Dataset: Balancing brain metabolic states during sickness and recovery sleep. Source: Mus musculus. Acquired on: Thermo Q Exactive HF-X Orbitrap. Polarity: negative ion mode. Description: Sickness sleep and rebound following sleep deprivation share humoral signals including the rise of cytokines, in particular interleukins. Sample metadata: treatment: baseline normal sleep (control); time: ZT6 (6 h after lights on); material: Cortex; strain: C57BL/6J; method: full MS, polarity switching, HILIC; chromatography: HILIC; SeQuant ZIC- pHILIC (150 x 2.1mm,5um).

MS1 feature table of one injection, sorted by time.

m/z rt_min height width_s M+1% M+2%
87.0450 17.40 3.3e6 7 - -
143.1076 17.40 3.1e6 6 - -
129.0920 17.40 2.5e6 8 - -
174.9522 17.40 1.0e6 17 - -
174.9527 17.40 9.6e5 9 - -
351.9239 17.40 8.9e5 145 - -
219.1753 17.42 2.8e6 12 - -
156.9299 17.42 2.9e5 24 - -
138.0195 17.44 3.9e6 15 - -
78.9590 17.44 3.1e6 12 - -
196.9385 17.44 2.9e6 10 - -
176.9606 17.46 1.6e6 16 - -
174.9610 17.46 1.0e6 78 - -
93.0012 17.46 7.9e5 16 - -
272.9240 17.46 7.6e5 147 - -
196.8947 17.46 3.7e5 151 - -
350.9332 17.46 2.8e5 140 - -
78.9590 17.52 3.0e6 8 - -
174.9760 17.53 8.5e5 9 - -
121.0294 17.57 4.0e6 17 - -
143.1076 17.57 3.2e6 6 - -
84.0090 17.57 1.7e6 117 - -
196.9385 17.59 2.8e6 6 - -
96.9695 17.59 1.6e6 19 - -
176.9358 17.59 3.8e5 151 - -
93.0345 17.61 3.8e6 21 - -
174.9519 17.61 9.2e5 10 - -
112.0515 17.63 1.2e6 46 - -
106.0409 17.65 5.3e5 6 - -
101.0607 17.67 4.1e6 9 - -
214.9366 17.67 1.1e6 21 17 -
174.9761 17.67 8.2e5 7 - -
93.0012 17.67 7.6e5 14 - -
156.9428 17.67 2.8e5 12 - -
138.0195 17.68 3.7e6 9 - -
219.1753 17.68 2.8e6 9 - -
196.9385 17.68 2.7e6 28 - -
73.0294 17.68 1.8e6 11 - -
78.9590 17.72 3.1e6 10 - -
115.0763 17.74 4.7e6 14 - -
91.0220 17.74 4.6e6 3 - -
143.1076 17.74 3.1e6 17 - -
129.0920 17.74 2.5e6 27 - -
702.8493 17.74 6.9e5 127 - -
128.0352 17.76 3.1e6 41 - -
94.9910 17.76 1.9e6 3 - -
176.9606 17.78 1.6e6 37 - -
174.9747 17.78 9.0e5 11 - -
73.0294 17.80 1.9e6 7 - -
358.9064 17.80 5.3e5 138 - -
174.9521 17.82 1.0e6 19 - -
91.0220 17.84 4.7e6 7 - -
101.0607 17.85 4.5e6 8 - -
214.9366 17.85 1.0e6 16 - -
89.0243 17.87 1.1e6 20 - -
548.8542 17.87 4.9e5 138 - -
91.0220 17.89 4.4e6 7 - -
174.9524 17.89 9.3e5 10 - -
129.0921 17.91 2.2e6 7 - -
174.9765 17.93 5.5e5 8 - -
94.9805 17.95 4.3e6 5 - -
78.9590 17.95 2.9e6 8 - -
174.9376 17.95 9.1e5 30 - -
216.9252 17.95 8.8e5 104 - -
174.9522 17.97 8.5e5 14 - -
174.9357 17.97 2.8e5 9 - -
116.9284 17.99 1.1e6 38 - -
403.8319 17.99 2.8e5 7 - -
174.9749 18.00 8.3e5 11 - -
73.0294 18.02 1.9e6 20 - -
101.0607 18.04 4.2e6 11 - -
143.1076 18.04 3.3e6 10 - -
219.1753 18.04 2.8e6 21 - -
174.9634 18.04 2.9e5 8 - -
528.8888 18.06 3.0e5 132 - -
156.9496 18.06 2.9e5 23 - -
138.0195 18.10 3.8e6 21 - -
129.0920 18.10 2.5e6 14 - -
89.0243 18.10 1.1e6 10 - -
214.9366 18.10 1.0e6 65 - -
174.9384 18.10 8.0e5 7 - -
96.9695 18.12 1.6e6 8 - -
87.0450 18.15 3.1e6 5 - -
374.8662 18.19 6.3e5 140 - -
272.8874 18.19 5.1e5 148 - -
121.0294 18.21 3.9e6 14 - -
93.0345 18.23 3.9e6 15 - -
96.9695 18.23 1.5e6 6 - -
101.0607 18.25 4.3e6 10 - -
138.0195 18.25 3.8e6 7 - -
94.9929 18.27 5.3e5 7 - -
78.9589 18.29 2.7e6 5 - -
101.0607 18.30 4.4e6 12 - -
121.0294 18.30 4.0e6 3 - -
138.0195 18.30 3.8e6 8 - -
143.1076 18.30 3.3e6 11 - -
73.0294 18.30 2.1e6 16 - -
96.9695 18.30 1.6e6 14 - -
878.8139 18.30 3.1e5 106 - -
93.0345 18.32 3.8e6 8 - -
171.1391 18.32 1.3e6 5 - -
174.9522 18.32 1.0e6 29 - -
726.7938 18.38 1.4e6 124 - -
121.0294 18.40 4.1e6 14 - -
143.1076 18.40 3.3e6 8 - -
94.9901 18.40 1.9e6 7 - -
176.9606 18.40 1.5e6 15 - -
392.8768 18.40 1.4e6 144 6 -
550.8302 18.40 5.7e5 127 - -
174.9750 18.42 9.2e5 23 - -
216.9252 18.44 8.9e5 14 - -
128.0352 18.46 2.8e6 19 - -
372.8901 18.47 7.1e5 145 - -
96.9695 18.49 1.7e6 10 - -
234.9357 18.49 1.4e6 115 - -
174.9524 18.49 9.7e5 33 - -
101.0607 18.51 4.4e6 21 - -
93.0345 18.51 3.9e6 11 - -
138.0195 18.51 3.8e6 14 - -
219.1753 18.51 3.1e6 5 - -
129.0920 18.51 2.6e6 23 - -
216.9251 18.51 8.4e5 6 - -
87.0451 18.53 3.3e6 10 - -
128.0352 18.53 2.7e6 8 - -
171.1391 18.55 1.4e6 7 - -
78.9590 18.57 2.9e6 18 - -
143.1076 18.59 3.2e6 6 - -
171.1390 18.59 1.4e6 17 - -
174.9635 18.59 3.2e5 7 - -
276.8801 18.59 2.8e5 149 - -
156.9424 18.61 2.9e5 19 - -
129.0920 18.62 2.6e6 11 - -
94.9909 18.64 2.1e6 8 - -
128.0352 18.66 2.8e6 15 - -
138.0195 18.68 3.7e6 5 - -
87.0450 18.68 3.3e6 8 - -
93.0012 18.68 8.9e5 57 - -
73.0294 18.72 2.1e6 14 - -
174.9611 18.72 8.8e5 25 - -
121.0294 18.74 4.2e6 8 - -
138.0195 18.74 3.8e6 8 - -
143.1076 18.74 3.4e6 9 - -
219.1753 18.74 3.2e6 12 - -
96.9695 18.74 1.7e6 8 - -
174.9750 18.74 8.9e5 24 - -
174.9379 18.76 8.7e5 29 - -
89.0243 18.79 1.1e6 10 - -
109.0406 18.79 5.3e5 60 - -
101.0607 18.83 4.4e6 11 - -
143.1076 18.83 3.3e6 8 - -
78.9590 18.83 2.8e6 8 - -
374.8784 18.83 1.8e6 98 - -
171.1390 18.83 1.5e6 21 - -
234.9357 18.83 1.5e6 14 - -
83.0250 18.83 4.4e5 15 - -
219.1753 18.85 3.2e6 16 - -
550.8427 18.85 5.8e5 89 - -
174.9623 18.85 4.4e5 9 - -
121.0293 18.87 4.2e6 8 - -
174.9764 18.87 5.2e5 20 - -
96.9695 18.89 1.8e6 16 - -
174.9529 18.89 1.0e6 12 - -
216.9251 18.89 1.0e6 30 - -
89.0243 18.89 9.4e5 5 - -
101.0243 18.89 6.9e5 116 - -
78.9590 18.92 2.6e6 6 - -
174.9520 18.92 9.1e5 15 - -
121.0294 18.94 4.0e6 5 - -
115.0400 18.94 9.1e5 90 - -
94.9929 18.94 8.1e5 20 - -
138.0195 18.98 3.7e6 5 - -
196.9385 18.98 2.2e6 5 - -
101.0607 19.00 4.3e6 5 - -
93.0345 19.00 4.1e6 17 - -
87.0451 19.00 3.3e6 8 - -
234.9233 19.00 1.2e6 152 - -
174.9389 19.00 4.8e5 15 - -
121.0294 19.02 4.1e6 7 - -
143.1076 19.02 3.3e6 18 - -
73.0294 19.02 2.0e6 37 - -
94.9929 19.02 9.6e5 5 - -
138.0195 19.04 3.7e6 6 - -
89.0244 19.04 1.1e6 8 - -
94.9905 19.06 7.6e5 6 - -
101.0607 19.09 4.1e6 8 - -
129.0920 19.09 2.5e6 6 - -
94.9929 19.09 1.0e6 16 - -
96.9600 19.09 2.9e5 19 - -
116.9284 19.11 4.2e6 6 - -
196.9385 19.11 2.9e6 20 - -
112.0515 19.11 1.1e6 264 - -
352.8591 19.11 3.4e5 16 18 -
394.8844 19.11 3.4e5 23 - -
312.9132 19.11 2.9e5 25 - -
334.8486 19.11 2.8e5 16 16 -
94.9805 19.13 4.7e6 11 - -
106.0409 19.13 5.6e5 32 - -
255.2329 19.17 2.5e6 5 - -
234.9234 19.17 2.5e6 10 - -
129.0920 19.17 2.3e6 5 - -
